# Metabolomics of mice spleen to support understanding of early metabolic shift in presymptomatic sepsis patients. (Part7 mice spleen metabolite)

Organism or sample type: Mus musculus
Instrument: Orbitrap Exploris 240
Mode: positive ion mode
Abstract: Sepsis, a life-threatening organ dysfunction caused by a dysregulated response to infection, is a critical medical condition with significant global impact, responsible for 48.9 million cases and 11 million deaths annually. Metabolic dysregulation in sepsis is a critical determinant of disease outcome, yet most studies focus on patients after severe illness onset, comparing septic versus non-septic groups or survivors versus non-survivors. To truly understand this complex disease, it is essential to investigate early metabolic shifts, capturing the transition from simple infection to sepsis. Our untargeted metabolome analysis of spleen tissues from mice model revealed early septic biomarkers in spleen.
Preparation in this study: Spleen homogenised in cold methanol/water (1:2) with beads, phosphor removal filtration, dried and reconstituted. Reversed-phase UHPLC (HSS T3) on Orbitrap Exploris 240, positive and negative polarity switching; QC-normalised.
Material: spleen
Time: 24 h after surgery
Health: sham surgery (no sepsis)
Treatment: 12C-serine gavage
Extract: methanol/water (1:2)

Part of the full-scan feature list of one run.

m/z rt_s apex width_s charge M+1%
401.262 419 9.0e5 3 2 28
777.662 419 8.7e5 3 - -
763.421 419 6.7e5 3 2 62
500.344 419 6.1e5 3 - -
679.119 419 5.8e5 3 - -
777.160 419 5.2e5 3 1 39
763.171 419 5.0e5 3 2 118
610.939 419 4.4e5 3 - -
678.868 419 3.9e5 3 2 102
611.139 419 3.4e5 3 - -
611.339 419 2.7e5 3 - -
622.531 419 2.3e5 4 - -
621.930 419 2.2e5 7 - -
622.331 419 2.0e5 5 - -
933.700 419 1.8e5 3 - -
802.664 420 1.5e6 3 - -
320.207 420 1.4e6 3 - -
802.915 420 1.1e6 3 - -
803.167 420 6.2e5 3 - -
802.416 420 5.7e5 3 - -
736.395 420 4.2e5 3 - -
642.333 420 3.6e5 3 - -
382.211 420 3.0e5 3 - -
622.130 420 2.9e5 5 - -
642.534 420 2.7e5 3 - -
757.870 420 2.1e5 3 - -
423.275 420 9.6e5 3 2 39
113.060 420 9.3e5 3 - -
874.970 420 8.7e5 3 2 94
801.385 420 5.9e5 3 2 61
299.110 420 4.1e5 3 - -
277.128 420 3.6e5 3 - -
252.207 420 3.6e5 3 - -
352.166 420 3.3e5 3 - -
783.804 420 3.0e5 3 - -
195.099 420 2.8e5 3 - -
772.384 420 2.5e5 3 - -
324.190 420 2.3e5 4 - -
294.155 420 2.0e5 3 - -
462.568 421 1.6e6 3 3 92
318.181 421 7.2e5 3 - -
227.212 421 5.1e5 3 - -
704.339 421 3.4e5 3 2 96
294.215 421 2.6e5 3 - -
819.423 421 2.4e5 3 - -
720.308 421 2.4e5 3 2 82
819.623 421 2.3e5 3 - -
197.079 421 1.9e5 3 - -
553.693 421 1.8e5 3 - -
727.756 421 1.8e5 3 3 152
316.223 421 1.6e5 3 - -
659.351 422 1.5e6 3 - -
659.551 422 1.1e6 3 - -
747.856 422 8.2e5 4 2 90
747.420 422 7.9e5 3 - -
733.012 422 7.8e5 3 - -
659.151 422 6.8e5 3 - -
747.220 422 6.5e5 3 - -
733.212 422 6.3e5 3 - -
763.824 422 5.9e5 3 2 61
659.752 422 5.6e5 3 - -
733.413 422 5.2e5 3 - -
691.864 422 4.7e5 3 - -
778.431 422 4.7e5 2 3 125
747.620 422 4.5e5 3 - -
747.019 422 3.9e5 3 - -
829.431 422 3.4e5 4 2 54
819.976 422 3.4e5 3 2 73
691.613 422 3.1e5 3 2 106
767.754 422 3.1e5 3 3 94
774.814 422 3.1e5 3 2 47
732.814 422 3.0e5 3 - -
378.239 422 2.8e5 3 - -
829.681 422 2.8e5 3 - -
837.165 422 2.3e5 3 - -
116.107 422 2.1e5 5 - -
346.234 422 1.9e5 4 - -
692.366 422 1.9e5 3 - -
277.158 422 1.5e6 3 - -
445.288 422 9.7e5 3 2 45
479.229 422 4.0e5 4 1 30
111.117 422 3.0e5 3 - -
845.233 422 2.9e5 3 - -
299.140 422 2.7e5 3 - -
212.176 422 2.6e5 3 - -
69.070 422 2.5e5 3 - -
203.121 423 5.9e5 3 - -
364.233 423 5.3e5 3 - -
342.238 423 4.1e5 3 - -
730.693 423 2.9e5 3 - -
158.118 423 2.2e5 5 - -
731.058 423 2.2e5 4 - -
731.149 423 2.1e5 3 - -
213.110 423 2.0e5 4 - -
845.430 423 2.0e5 3 - -
630.929 424 1.3e6 3 - -
631.129 424 1.2e6 3 - -
467.301 424 9.9e5 3 2 45
730.785 424 4.5e5 3 - -
453.344 424 4.0e5 3 - -
